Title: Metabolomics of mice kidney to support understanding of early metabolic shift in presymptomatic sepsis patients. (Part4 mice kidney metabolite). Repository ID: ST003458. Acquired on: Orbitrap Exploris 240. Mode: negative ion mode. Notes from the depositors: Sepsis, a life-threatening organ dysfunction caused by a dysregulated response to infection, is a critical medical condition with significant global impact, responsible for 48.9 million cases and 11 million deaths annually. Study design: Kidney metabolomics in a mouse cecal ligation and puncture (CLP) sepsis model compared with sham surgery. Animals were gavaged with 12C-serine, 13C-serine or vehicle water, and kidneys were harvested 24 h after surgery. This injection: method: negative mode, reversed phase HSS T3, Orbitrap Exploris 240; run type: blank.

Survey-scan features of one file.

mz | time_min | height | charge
790.695 | 12.85 | 3.0e4 | -
464.880 | 12.85 | 2.9e4 | -
130.940 | 12.85 | 2.9e4 | -
417.848 | 12.85 | 2.7e4 | -
115.903 | 12.85 | 2.7e4 | -
319.889 | 12.85 | 2.7e4 | -
669.749 | 12.85 | 2.6e4 | -
251.915 | 12.86 | 3.8e4 | -
168.836 | 12.86 | 3.5e4 | -
544.819 | 12.86 | 3.4e4 | -
102.942 | 12.87 | 3.5e4 | -
197.808 | 12.87 | 3.3e4 | -
187.873 | 12.87 | 2.7e4 | -
187.936 | 12.87 | 2.6e4 | -
209.928 | 12.87 | 2.5e4 | -
372.901 | 12.88 | 4.3e4 | -
147.939 | 12.88 | 3.5e4 | -
482.811 | 12.88 | 3.2e4 | -
624.708 | 12.88 | 3.0e4 | -
342.825 | 12.88 | 3.0e4 | -
218.952 | 12.88 | 2.9e4 | -
188.888 | 12.88 | 2.7e4 | -
316.801 | 12.89 | 3.5e4 | -
189.940 | 12.89 | 3.1e4 | -
115.957 | 12.89 | 2.8e4 | -
191.936 | 12.89 | 2.6e4 | -
388.890 | 12.89 | 2.6e4 | -
297.925 | 12.90 | 4.1e4 | -
455.786 | 12.90 | 3.8e4 | -
173.876 | 12.90 | 3.6e4 | -
672.779 | 12.90 | 3.3e4 | -
250.884 | 12.90 | 3.2e4 | -
159.947 | 12.90 | 2.7e4 | -
325.907 | 12.90 | 2.5e4 | -
306.908 | 12.92 | 3.5e4 | -
474.781 | 12.92 | 3.2e4 | -
340.203 | 12.93 | 3.2e4 | -
617.766 | 12.93 | 2.5e4 | -
256.921 | 12.93 | 2.5e4 | -
321.872 | 12.94 | 3.0e4 | -
236.920 | 12.94 | 2.4e4 | -
223.901 | 12.95 | 1.2e5 | -
294.869 | 12.95 | 4.7e4 | -
512.830 | 12.95 | 3.2e4 | -
293.178 | 12.95 | 3.2e4 | -
619.767 | 12.95 | 3.1e4 | -
384.874 | 12.96 | 3.7e4 | -
418.846 | 12.96 | 3.5e4 | -
657.717 | 12.96 | 3.2e4 | -
433.872 | 12.96 | 3.1e4 | -
251.852 | 12.96 | 2.7e4 | -
591.761 | 12.96 | 2.5e4 | -
289.895 | 12.97 | 4.0e4 | -
274.960 | 12.97 | 3.8e4 | -
611.717 | 12.97 | 3.6e4 | -
630.764 | 12.97 | 3.0e4 | -
414.851 | 12.97 | 2.8e4 | -
130.984 | 12.97 | 2.7e4 | -
209.919 | 12.98 | 4.7e4 | -
175.910 | 12.98 | 4.2e4 | -
260.902 | 12.98 | 3.9e4 | -
218.868 | 12.98 | 3.4e4 | -
224.909 | 12.98 | 3.3e4 | -
210.867 | 12.98 | 3.1e4 | -
166.994 | 12.98 | 2.9e4 | -
455.138 | 12.99 | 3.8e4 | -
672.780 | 12.99 | 3.2e4 | -
206.855 | 12.99 | 3.0e4 | -
464.164 | 13.00 | 1.2e5 | -
474.192 | 13.00 | 7.1e4 | -
477.141 | 13.00 | 6.7e4 | -
466.161 | 13.00 | 4.6e4 | -
195.855 | 13.00 | 2.7e4 | -
147.935 | 13.01 | 3.5e4 | -
498.850 | 13.01 | 2.8e4 | -
355.158 | 13.01 | 2.7e4 | -
538.801 | 13.02 | 3.2e4 | -
178.949 | 13.02 | 3.1e4 | -
333.865 | 13.02 | 2.9e4 | -
456.132 | 13.04 | 8.1e4 | -
216.870 | 13.04 | 3.5e4 | -
417.849 | 13.04 | 2.7e4 | -
465.167 | 13.04 | 2.4e4 | -
340.203 | 13.05 | 2.4e4 | -
398.887 | 13.06 | 3.4e4 | -
669.750 | 13.06 | 2.7e4 | -
535.807 | 13.06 | 2.5e4 | -
187.098 | 13.06 | 2.4e4 | -
175.942 | 13.07 | 4.7e4 | -
624.707 | 13.07 | 3.5e4 | -
159.887 | 13.07 | 3.4e4 | -
230.905 | 13.07 | 2.9e4 | -
407.879 | 13.07 | 2.4e4 | -
115.903 | 13.08 | 4.1e4 | -
413.194 | 13.08 | 3.2e4 | -
232.840 | 13.08 | 3.1e4 | -
188.888 | 13.08 | 3.0e4 | -
187.873 | 13.08 | 2.6e4 | -
462.878 | 13.09 | 7.5e4 | -
339.807 | 13.09 | 4.1e4 | -
